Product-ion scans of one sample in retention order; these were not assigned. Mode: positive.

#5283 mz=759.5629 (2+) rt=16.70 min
high, above 50% of base peak: m/z 184.0732
mid, 10-50%: m/z 74.0964 / 59.0604
low, below 10%: m/z 86.0963 / 105.0699 / 385.3299 / 384.3251 / 414.3692 / 60.0810 / 124.9998 / 67.9848

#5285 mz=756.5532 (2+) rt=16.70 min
high, above 50% of base peak: m/z 184.0733
low, below 10%: m/z 74.0963 / 86.0962 / 272.6255 / 124.9996 / 383.0573 / 170.7221 / 505.3125 / 112.5144 / 766.7244 / 99.7085 / 101.5392

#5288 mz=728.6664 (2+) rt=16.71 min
high, above 50% of base peak: m/z 384.3253
mid, 10-50%: m/z 401.3518 / 105.0697 / 131.0853 / 355.2988 / 117.0696
low, below 10%: m/z 665.5941 / 145.1010 / 386.3431 / 367.2995 / 122.0963 / 184.0729 / 159.1169 / 143.0851 / 187.1478 / 215.1788 / 201.1637 / 337.2893

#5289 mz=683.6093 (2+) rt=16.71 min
high, above 50% of base peak: m/z 384.3254
mid, 10-50%: m/z 382.3866 / 647.6348 / 100.1120 / 383.3894 / 105.0698 / 401.3521 / 381.3835 / 131.0854 / 117.0696 / 355.2994 / 365.3610 / 145.1008 / 101.1152
low, below 10%: m/z 366.3654 / 117.1381 / 367.2984 / 364.3558

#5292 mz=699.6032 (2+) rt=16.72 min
high, above 50% of base peak: m/z 184.0734 / 105.0696 / 384.3250
mid, 10-50%: m/z 401.3511 / 382.3092 / 399.3372 / 417.3472
low, below 10%: m/z 122.0964 / 400.3203 / 458.7831 / 117.0699 / 354.9244 / 274.3421 / 97.1015 / 302.1306 / 81.4548 / 74.5011 / 52.6524

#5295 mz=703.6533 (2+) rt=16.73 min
high, above 50% of base peak: m/z 385.3289 / 105.0698 / 359.3135 / 384.3256
mid, 10-50%: m/z 358.3095 / 402.3553 / 386.3318 / 401.3534 / 131.0852 / 184.0732 / 403.3581 / 106.0731 / 376.3383 / 117.0698 / 356.3023 / 375.3349 / 132.0885 / 355.2985

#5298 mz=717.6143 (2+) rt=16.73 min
high, above 50% of base peak: m/z 105.0698 / 384.3251 / 385.3290
mid, 10-50%: m/z 372.3255 / 387.3441 / 373.3294 / 386.3416 / 401.3513 / 184.0733 / 402.3563 / 131.0855 / 117.0697 / 122.0964 / 417.3453 / 355.2990 / 382.3080 / 404.3712 / 399.3347

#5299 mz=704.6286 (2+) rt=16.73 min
high, above 50% of base peak: m/z 184.0731
mid, 10-50%: m/z 385.3288 / 386.3328 / 105.0697 / 359.3128 / 360.3161 / 402.3538 / 403.3586 / 358.3109 / 704.6341 / 384.3246 / 106.0729 / 387.3354 / 376.3391
low, below 10%: m/z 356.3017 / 401.3513 / 131.0853 / 86.0962

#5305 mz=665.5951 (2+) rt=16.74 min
high, above 50% of base peak: m/z 381.3831 / 383.3987 / 100.1119 / 647.6434
mid, 10-50%: m/z 364.3564 / 366.3720 / 117.1384
low, below 10%: m/z 384.3248 / 83.0855 / 55.0544

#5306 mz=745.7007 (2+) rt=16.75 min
high, above 50% of base peak: m/z 184.0733 / 384.3260 / 387.3443 / 401.3530 / 105.0698 / 385.3279 / 386.3424
mid, 10-50%: m/z 60.0808 / 404.3681 / 131.0855 / 665.5941 / 402.3561 / 403.3697 / 117.0697 / 355.2994 / 106.0733 / 382.3122 / 483.0013

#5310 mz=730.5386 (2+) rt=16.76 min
high, above 50% of base peak: m/z 386.3411 / 384.3253
mid, 10-50%: m/z 105.0698 / 401.3518 / 403.3680 / 184.0734
low, below 10%: m/z 131.0854 / 667.6128 / 355.2988 / 117.0698 / 122.0964 / 145.1012 / 367.2987 / 201.1637 / 83.0854 / 95.0856

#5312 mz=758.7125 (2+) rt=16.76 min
high, above 50% of base peak: m/z 74.0964 / 184.0730
mid, 10-50%: m/z 414.3720 / 384.3273 / 105.0698 / 401.3522 / 91.9979 / 386.3414
low, below 10%: m/z 117.0693 / 58.0653 / 122.0965 / 788.5809 / 185.0774 / 105.4085 / 86.0960 / 367.3006 / 263.2362 / 283.3541

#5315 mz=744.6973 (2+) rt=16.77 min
high, above 50% of base peak: m/z 386.3416 / 384.3254 / 105.0698
mid, 10-50%: m/z 401.3521 / 184.0732 / 403.3675 / 60.0808 / 131.0854 / 355.2976
low, below 10%: m/z 382.3089 / 399.3358 / 122.0967 / 91.9913 / 117.0696 / 417.3453 / 367.2971 / 59.0605 / 400.3183

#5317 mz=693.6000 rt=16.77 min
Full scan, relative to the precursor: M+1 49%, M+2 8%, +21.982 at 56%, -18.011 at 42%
high, above 50% of base peak: m/z 271.3120
mid, 10-50%: m/z 184.0732 / 289.3225
low, below 10%: m/z 259.3125 / 513.5339 / 91.9921 / 270.3053 / 497.5422 / 483.5288

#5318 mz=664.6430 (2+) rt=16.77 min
high, above 50% of base peak: m/z 382.3874 / 100.1120 / 381.3827 / 646.6331
mid, 10-50%: m/z 364.3551 / 365.3597 / 184.0729 / 117.1383 / 59.0493 / 91.9977 / 135.5736
low, below 10%: m/z 162.8616 / 232.8397 / 460.8403 / 75.3955 / 68.9617 / 259.2298 / 58.8103

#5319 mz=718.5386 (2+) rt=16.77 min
high, above 50% of base peak: m/z 184.0732
mid, 10-50%: m/z 105.0700 / 385.3288 / 384.3263
low, below 10%: m/z 387.3445 / 373.3271 / 402.3544 / 86.0964 / 386.3348 / 117.0697 / 401.3511 / 372.3262 / 106.0732 / 388.3470 / 124.9993 / 131.0850 / 418.3489 / 122.0966

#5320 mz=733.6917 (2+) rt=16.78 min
high, above 50% of base peak: m/z 184.0732
mid, 10-50%: m/z 385.3292 / 384.3263 / 387.3422 / 402.3536 / 105.0698 / 388.3470
low, below 10%: m/z 86.0963 / 401.3503 / 386.3354 / 131.0854 / 106.0730 / 404.3668 / 389.3499 / 666.5981 / 117.0697 / 405.3734 / 403.3600

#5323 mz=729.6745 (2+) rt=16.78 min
high, above 50% of base peak: m/z 384.3256 / 385.3286
mid, 10-50%: m/z 105.0698 / 401.3524 / 184.0733 / 402.3554 / 412.3567 / 131.0855 / 117.0697 / 355.2997 / 386.3412 / 429.3856 / 666.5951 / 145.1012
low, below 10%: m/z 356.3016 / 387.3443 / 122.0963 / 106.0730

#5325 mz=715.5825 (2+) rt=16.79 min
high, above 50% of base peak: m/z 715.5810
mid, 10-50%: m/z 184.0732
low, below 10%: m/z 387.3423 / 105.0698 / 385.3292 / 384.3266 / 386.3414 / 86.0965 / 110.3999 / 88.7246 / 219.1840 / 214.0033 / 213.9583 / 100.6353 / 77.4973 / 85.1679 / 129.7716 / 103.3120

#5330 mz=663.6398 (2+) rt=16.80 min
high, above 50% of base peak: m/z 381.3831 / 100.1120
mid, 10-50%: m/z 645.6274 / 364.3564 / 117.1388
low, below 10%: m/z 495.2656 / 439.2025 / 551.3265 / 379.3652 / 383.3993 / 166.1042 / 83.0858 / 87.2986 / 97.8436

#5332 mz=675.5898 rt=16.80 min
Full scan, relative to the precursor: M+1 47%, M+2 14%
high, above 50% of base peak: m/z 271.3119
low, below 10%: m/z 289.3221 / 259.3124 / 184.0731 / 495.5303 / 406.0218 / 521.2383 / 270.3076

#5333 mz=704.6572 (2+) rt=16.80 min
high, above 50% of base peak: m/z 184.0736 / 385.3287 / 386.3322
mid, 10-50%: m/z 359.3134 / 105.0697 / 360.3169 / 403.3595 / 384.3255 / 402.3554 / 358.3102 / 387.3360 / 376.3400 / 106.0734 / 131.0853 / 641.5888 / 117.0699 / 357.3058 / 122.0965

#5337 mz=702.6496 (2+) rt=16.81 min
high, above 50% of base peak: m/z 384.3254 / 385.3287 / 358.3096 / 105.0698
mid, 10-50%: m/z 402.3554 / 401.3520 / 131.0854 / 117.0697 / 375.3361 / 356.3019 / 355.2991 / 145.1008
low, below 10%: m/z 666.5981 / 639.5830 / 368.3014 / 122.0961 / 106.0731 / 132.0885

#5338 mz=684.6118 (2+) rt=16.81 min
high, above 50% of base peak: m/z 385.3289 / 384.3258 / 105.0697
mid, 10-50%: m/z 648.6387 / 402.3544 / 131.0853 / 383.3885 / 100.1117 / 401.3514 / 117.0698 / 382.3858 / 356.3015 / 145.1015 / 386.3416 / 384.3917 / 355.2983
low, below 10%: m/z 366.3633 / 666.5933

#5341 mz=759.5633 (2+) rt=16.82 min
high, above 50% of base peak: m/z 184.0732
mid, 10-50%: m/z 74.0963
low, below 10%: m/z 86.0963 / 59.0605 / 414.3723 / 415.3724 / 402.3581 / 60.0809 / 124.9995 / 567.2443 / 214.8015 / 385.3249

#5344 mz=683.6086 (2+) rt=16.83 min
high, above 50% of base peak: m/z 384.3255 / 647.6346 / 382.3864
mid, 10-50%: m/z 383.3898 / 100.1120 / 401.3520 / 105.0698 / 381.3834 / 131.0853 / 117.0697 / 355.2979 / 365.3606 / 386.3425 / 101.1153
low, below 10%: m/z 366.3635 / 145.1011 / 364.3570 / 117.1386

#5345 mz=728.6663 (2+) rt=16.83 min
high, above 50% of base peak: m/z 384.3255
mid, 10-50%: m/z 401.3521 / 105.0699 / 131.0854 / 355.3004 / 386.3424 / 184.0732 / 117.0699
low, below 10%: m/z 665.5963 / 145.1010 / 367.2979 / 122.0962 / 159.1171 / 399.3353 / 143.0858 / 91.9916 / 95.0856 / 382.3099

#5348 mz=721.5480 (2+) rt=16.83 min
high, above 50% of base peak: m/z 184.0732
low, below 10%: m/z 86.0966 / 124.9999 / 489.5921

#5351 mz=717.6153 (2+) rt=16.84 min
high, above 50% of base peak: m/z 105.0698 / 384.3256 / 387.3452 / 385.3292
mid, 10-50%: m/z 386.3408 / 372.3260 / 401.3514 / 373.3297 / 131.0858 / 402.3575 / 417.3477 / 111.0916 / 404.3714 / 122.0964 / 184.0732 / 403.3665 / 117.0697 / 382.3079

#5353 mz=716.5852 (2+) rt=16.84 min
high, above 50% of base peak: m/z 386.3411 / 384.3255 / 105.0697
mid, 10-50%: m/z 372.3255 / 401.3518 / 716.5831 / 403.3674 / 131.0855 / 358.3108 / 184.0732 / 355.2991 / 389.3504 / 117.0697 / 122.0959
low, below 10%: m/z 667.6094 / 145.1018 / 367.2974 / 653.5951

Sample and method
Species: Homo sapiens
Mass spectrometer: Thermo Q Exactive Orbitrap
Preparation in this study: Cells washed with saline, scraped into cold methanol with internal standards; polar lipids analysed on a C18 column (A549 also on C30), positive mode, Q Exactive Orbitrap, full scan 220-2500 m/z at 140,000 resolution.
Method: reversed phase C30, positive mode
Genotype: wild type
Material: lung cancer cells
Strain: A549
Time: 24 hours
Dataset: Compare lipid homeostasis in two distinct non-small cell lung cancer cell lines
